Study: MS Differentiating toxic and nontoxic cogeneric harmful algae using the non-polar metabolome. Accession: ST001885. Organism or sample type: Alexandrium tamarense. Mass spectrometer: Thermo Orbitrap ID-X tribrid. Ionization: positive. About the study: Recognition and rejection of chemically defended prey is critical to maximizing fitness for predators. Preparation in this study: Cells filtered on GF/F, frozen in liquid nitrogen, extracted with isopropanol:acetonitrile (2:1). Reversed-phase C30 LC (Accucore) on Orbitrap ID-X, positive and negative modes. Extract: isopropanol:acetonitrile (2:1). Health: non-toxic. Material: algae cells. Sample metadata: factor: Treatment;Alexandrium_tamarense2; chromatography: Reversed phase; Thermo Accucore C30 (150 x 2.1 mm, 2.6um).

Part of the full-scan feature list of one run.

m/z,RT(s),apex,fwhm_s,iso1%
603.415,138,1.0e6,3,-
682.525,138,9.7e5,15,56
566.478,138,9.3e5,14,-
463.415,138,7.9e5,10,-
405.213,138,7.9e5,10,-
508.472,138,7.1e5,5,-
1008.589,138,3.7e6,5,60
495.802,138,1.9e6,3,63
444.405,138,1.9e6,4,31
488.794,138,1.5e6,2,60
495.305,138,1.3e6,3,-
487.795,138,1.2e6,4,-
800.495,138,1.2e6,4,48
472.436,138,1.0e6,4,-
685.502,138,8.6e5,4,-
852.562,138,8.1e5,2,-
502.810,139,2.0e6,3,54
501.811,139,1.8e6,3,53
370.368,139,1.8e6,4,-
772.536,139,1.7e6,4,55
398.399,139,1.4e6,4,-
990.579,139,1.1e6,3,64
602.426,139,7.2e5,4,-
626.499,139,1.7e6,21,-
662.463,139,1.2e6,3,-
696.541,139,1.1e6,12,-
620.393,139,1.0e6,2,-
770.578,139,9.1e5,9,-
419.313,139,8.3e5,10,-
667.418,139,8.2e5,3,-
427.303,139,7.9e5,2,-
754.583,139,7.4e5,26,-
782.614,139,7.1e5,25,-
838.547,140,4.7e6,3,48
582.509,140,2.3e6,12,-
458.384,140,1.8e6,4,-
612.520,140,1.6e6,22,-
564.462,140,1.3e6,2,-
656.510,140,1.2e6,20,-
642.531,140,1.1e6,28,-
756.562,140,9.6e5,14,-
784.557,140,9.1e5,15,-
597.528,140,8.3e5,12,-
887.480,140,8.1e5,3,-
599.508,140,8.0e5,13,-
624.447,141,4.5e6,3,39
542.478,141,1.7e6,10,29
629.347,141,1.4e6,3,63
648.447,141,1.2e6,3,-
624.520,141,1.1e6,26,-
742.583,141,9.5e5,26,-
710.557,141,8.6e5,25,-
598.541,141,8.1e5,9,-
924.639,141,7.2e5,6,-
784.594,141,7.2e5,20,-
556.494,141,1.2e6,6,-
706.489,141,1.1e6,4,-
724.573,141,7.6e5,33,-
728.510,142,2.3e6,3,52
684.541,142,1.2e6,27,-
880.613,142,8.2e5,6,-
655.534,142,7.7e5,28,-
571.476,142,7.3e5,25,-
510.488,142,2.8e6,3,40
524.504,142,2.2e6,3,-
584.489,142,1.9e6,18,-
538.483,142,1.3e6,14,47
514.447,142,1.3e6,15,-
652.551,142,1.0e6,5,-
540.447,142,9.8e5,2,-
776.510,142,9.4e5,4,-
656.546,142,9.4e5,26,-
899.635,142,9.1e5,3,-
836.586,142,8.5e5,3,-
469.445,142,8.0e5,8,-
449.399,142,7.9e5,18,-
748.407,143,1.5e6,3,40
598.504,143,1.5e6,26,-
714.537,143,1.4e6,3,-
668.473,143,1.0e6,4,-
828.604,143,1.0e6,2,-
598.410,143,8.3e5,3,-
584.525,143,8.2e5,13,-
768.599,143,7.2e5,27,-
405.373,143,7.1e5,6,-
440.410,143,3.1e6,4,34
570.379,143,2.3e6,3,37
719.492,143,8.7e5,2,-
411.347,144,3.0e6,7,26
846.573,144,2.8e6,9,54
670.510,144,2.0e6,3,-
589.444,144,2.0e6,4,23
489.391,144,1.9e6,6,33
903.596,144,1.7e6,3,-
531.402,144,1.6e6,6,-
477.392,144,1.5e6,4,-
561.413,144,1.4e6,4,-
495.441,144,1.3e6,4,-
325.310,144,1.1e6,3,-
503.371,144,1.0e6,4,-
647.486,144,1.0e6,4,-
575.334,144,1.0e6,3,-
173.448,144,9.7e5,8,-
587.428,144,8.7e5,4,-
661.465,144,8.3e5,11,-
649.465,144,7.9e5,3,-
573.413,144,7.9e5,4,-
577.408,144,7.8e5,8,-
453.394,144,4.6e6,6,26
475.376,144,4.2e6,3,38
433.329,144,4.1e6,3,31
690.533,144,3.6e6,3,-
848.589,144,2.5e6,3,53
353.266,144,2.3e6,3,-
519.402,144,2.3e6,4,28
685.578,144,2.2e6,3,-
575.428,144,2.2e6,3,28
703.588,144,2.2e6,3,-
331.284,144,2.2e6,3,-
864.584,144,2.1e6,6,60
547.433,144,1.9e6,5,-
313.274,144,1.8e6,3,-
850.498,144,1.8e6,3,-
832.594,144,1.7e6,5,-
815.527,144,1.7e6,3,-
517.386,144,1.7e6,3,-
545.418,144,1.6e6,6,40
445.365,144,1.6e6,3,-
617.475,144,1.4e6,6,-
603.460,144,1.4e6,6,-
505.386,144,1.4e6,4,-
605.439,144,1.3e6,4,-
577.444,144,1.3e6,6,43
374.307,144,1.3e6,3,-
784.576,144,1.3e6,9,46
591.423,144,1.2e6,4,-
631.455,144,1.2e6,5,-
533.381,144,1.2e6,4,-
437.399,144,1.2e6,7,-
403.318,144,1.2e6,2,-
659.486,144,1.1e6,5,-
291.232,144,1.1e6,4,-
619.455,144,1.0e6,7,-
517.423,144,9.8e5,5,-
689.497,144,9.7e5,6,-
661.502,144,9.5e5,7,-
844.521,144,9.2e5,7,85
348.311,144,9.0e5,3,-
563.428,144,8.9e5,6,-
573.449,144,8.8e5,7,-
802.511,144,8.7e5,9,-
617.439,144,8.6e5,14,-
703.512,144,8.4e5,4,-
483.404,144,8.4e5,22,-
601.444,144,7.7e5,6,-
377.303,144,7.7e5,2,-
615.460,144,7.2e5,7,-
647.450,144,7.1e5,14,-
679.418,145,4.7e6,3,47
708.543,145,2.6e6,3,-
846.536,145,2.1e6,4,44
626.484,145,1.8e6,4,-
631.439,145,1.7e6,3,-
447.345,145,1.6e6,6,46
533.418,145,1.5e6,6,-
992.594,145,1.5e6,9,82
473.360,145,1.2e6,5,-
745.508,145,1.2e6,5,-
633.470,145,1.1e6,7,-
591.460,145,1.1e6,7,-
491.371,145,1.0e6,4,-
645.470,145,9.8e5,5,-
406.329,145,9.6e5,3,-
435.383,145,9.6e5,7,-
675.481,145,9.6e5,6,-
487.376,145,9.2e5,3,-
519.366,145,7.6e5,10,-
878.578,145,7.6e5,2,-
789.534,145,7.5e5,3,-
549.413,145,7.4e5,12,-
677.497,145,7.3e5,9,-
918.609,146,2.0e6,7,57
559.433,146,1.6e6,6,48
561.449,146,1.4e6,5,-
529.423,146,8.7e5,4,-
515.407,146,8.3e5,3,-
822.534,146,3.8e6,3,58
577.350,146,1.7e6,3,-
587.413,146,1.3e6,3,-
417.334,146,1.1e6,4,-
572.489,146,8.7e5,18,-
716.549,146,8.5e5,3,-
738.552,146,7.2e5,18,-
937.557,147,3.8e6,4,55
717.545,147,3.7e6,3,40
572.395,147,3.2e6,3,51
778.502,147,2.3e6,3,57
712.590,147,2.0e6,3,-
582.458,147,2.0e6,3,-
543.387,147,1.6e6,2,-
408.308,147,1.6e6,4,-
730.600,147,1.5e6,2,-
735.556,147,1.5e6,2,-
654.437,147,1.4e6,5,61
507.441,147,1.1e6,7,-
812.589,147,1.1e6,4,-
902.615,147,9.5e5,6,64
493.425,147,9.3e5,14,-
523.436,147,9.0e5,19,-
828.526,147,8.5e5,8,-
472.363,147,8.4e5,3,-
798.609,147,7.5e5,23,-
900.598,147,7.2e5,2,-
932.602,147,4.7e6,3,57
503.407,147,3.7e6,4,28
798.573,147,3.5e6,3,41
395.352,147,3.3e6,4,23
583.364,147,3.0e6,7,-
740.552,147,2.2e6,5,47
467.410,147,1.8e6,12,35
829.542,147,1.4e6,3,45
743.561,147,1.2e6,2,-
650.463,147,1.1e6,3,-
412.379,147,1.0e6,3,-
670.562,147,9.7e5,10,59
744.563,147,9.6e5,4,-
613.429,147,9.4e5,4,-
511.436,147,9.3e5,8,-
600.426,147,8.7e5,3,-
643.397,147,8.6e5,3,-
521.457,147,8.6e5,16,-
600.520,147,8.0e5,18,-
613.523,147,8.0e5,10,-
756.599,147,8.0e5,25,-
490.374,147,7.9e5,4,-
537.451,147,7.8e5,17,-
752.604,147,7.6e5,15,-
583.513,147,7.5e5,10,-
498.452,148,5.2e6,7,32
481.425,148,3.8e6,6,23
719.450,148,2.7e6,3,46
538.431,148,1.6e6,3,-
608.473,148,1.6e6,3,-
818.578,148,1.6e6,4,57
482.457,148,1.2e6,6,35
681.434,148,3.5e6,3,52
714.494,148,3.3e6,4,57
866.578,148,1.3e6,3,59
570.509,148,1.2e6,11,-
339.326,148,1.1e6,4,-
604.457,148,1.1e6,4,-
657.455,148,9.9e5,7,-
619.418,148,9.8e5,6,-
594.546,148,7.3e5,10,-
704.510,149,4.8e6,3,54
746.557,149,4.0e6,3,42
526.483,149,3.5e6,9,34
760.573,149,3.1e6,3,44
696.526,149,2.9e6,4,31
742.526,149,2.1e6,3,43
582.509,149,1.8e6,13,-
552.499,149,1.5e6,8,33
564.447,149,1.4e6,4,-
494.405,149,1.2e6,3,-
878.614,149,1.0e6,2,-
746.521,149,8.0e5,3,52
810.646,149,7.7e5,10,-
664.478,149,3.7e6,3,42
888.599,149,2.3e6,7,86
554.514,149,1.8e6,6,-
910.556,149,1.1e6,4,50
902.395,149,9.8e5,2,56
569.533,149,7.4e5,8,-
904.594,150,3.4e6,6,67
512.467,150,2.5e6,9,34
496.473,150,2.1e6,9,48
770.557,150,1.5e6,3,40
656.452,150,1.4e6,7,-
700.479,150,5.1e6,3,46
804.562,150,2.5e6,6,38
713.462,150,2.4e6,3,40
705.434,150,1.7e6,4,-
606.440,150,1.6e6,9,-
454.426,150,1.2e6,7,-
431.384,150,1.2e6,7,-
520.421,150,1.1e6,4,-
666.567,150,9.9e5,14,-
435.420,150,8.0e5,4,-
636.556,150,7.5e5,6,-
484.436,151,3.3e6,6,29
652.500,151,3.2e6,3,30
425.363,151,2.2e6,8,29
568.530,151,1.9e6,8,-
404.373,151,1.6e6,3,-
638.572,151,1.4e6,8,58
514.447,151,1.2e6,8,39
786.552,151,1.2e6,6,53
228.196,151,9.5e5,9,-
843.594,151,9.0e5,4,55
648.487,151,8.9e5,6,-
638.442,151,8.7e5,9,-
338.342,151,8.1e5,12,-
568.494,152,3.0e6,8,32
596.525,152,2.3e6,10,-
964.650,152,2.3e6,3,53
886.583,152,2.2e6,6,53
788.568,152,2.0e6,5,46
409.329,152,2.0e6,3,-
510.488,152,1.9e6,10,-
468.441,152,1.7e6,9,29
317.248,152,1.6e6,3,27
640.551,152,1.4e6,13,51
756.541,152,1.3e6,3,-
600.447,152,1.3e6,5,59
710.593,152,1.0e6,10,43
726.588,152,1.0e6,19,49
594.509,152,9.1e5,14,-
580.494,152,9.0e5,7,-
598.541,152,8.6e5,9,-
605.403,152,8.3e5,3,-
510.436,152,7.7e5,3,-
584.367,152,7.6e5,5,-
476.395,152,7.6e5,3,-
950.635,152,1.3e6,3,59
640.457,152,1.2e6,7,36
652.588,152,1.1e6,8,34
451.415,152,9.8e5,13,-
698.593,152,8.9e5,10,-
854.614,152,8.8e5,2,53
684.577,152,7.5e5,11,-
728.510,153,5.0e6,3,51
934.617,153,3.4e6,3,59
483.347,153,1.7e6,3,34
610.541,153,1.6e6,12,37
566.514,153,1.5e6,10,43
624.556,153,1.5e6,9,53
538.519,153,1.1e6,6,-
682.562,153,1.0e6,20,53
505.329,153,7.6e5,3,-
917.591,153,3.5e6,3,57
962.648,153,1.9e6,3,68
584.525,153,1.3e6,10,-
654.567,153,1.1e6,13,47
644.452,153,9.7e5,3,40
393.300,153,9.5e5,4,-
680.583,153,8.8e5,12,51
738.625,153,7.1e5,12,-
608.473,154,1.7e6,4,34
772.573,154,1.5e6,3,53
830.578,154,1.3e6,10,-
626.536,154,1.2e6,14,40
514.483,154,1.1e6,3,-
841.579,154,9.1e5,6,-
834.609,154,8.7e5,3,58
707.450,154,7.4e5,5,69
702.494,154,3.9e6,4,56
730.526,154,1.7e6,3,51
714.446,154,1.4e6,3,-
612.556,154,1.1e6,8,-
658.468,154,1.0e6,7,43
580.530,154,9.8e5,9,-
682.468,154,9.4e5,7,-
786.588,154,9.0e5,3,53
696.578,154,9.0e5,15,-
682.598,154,7.6e5,12,-
583.415,155,4.4e6,6,46
486.452,155,1.2e6,9,38
586.410,155,8.2e5,3,-
652.479,155,9.2e5,6,42
776.462,156,5.0e6,3,45
951.508,156,3.7e6,3,58
440.446,156,1.6e6,3,31
482.420,156,1.5e6,4,24
393.373,156,1.3e6,6,-
1875.070,156,1.0e6,2,140
412.415,157,4.7e6,5,27
465.394,157,1.5e6,4,33
293.248,157,1.5e6,3,-
546.437,157,1.4e6,4,-
806.557,157,8.0e5,2,-
678.494,157,3.9e6,4,43
767.509,157,2.3e6,3,54
564.447,157,1.4e6,3,-
353.341,157,1.1e6,4,-
780.599,157,7.6e5,4,-
776.438,158,4.5e6,3,33
463.415,158,1.8e6,4,25
735.734,158,1.4e6,2,55
552.535,158,1.3e6,3,31
826.532,158,7.4e5,4,-
413.266,158,4.2e6,3,21
936.569,158,3.4e6,3,60
992.682,158,3.3e6,3,64
409.368,158,2.9e6,3,30
442.473,158,2.7e6,3,38
683.450,158,2.5e6,3,49
583.364,158,2.0e6,2,-
744.541,158,1.7e6,3,-
342.350,158,1.5e6,3,-
385.390,158,1.5e6,3,-
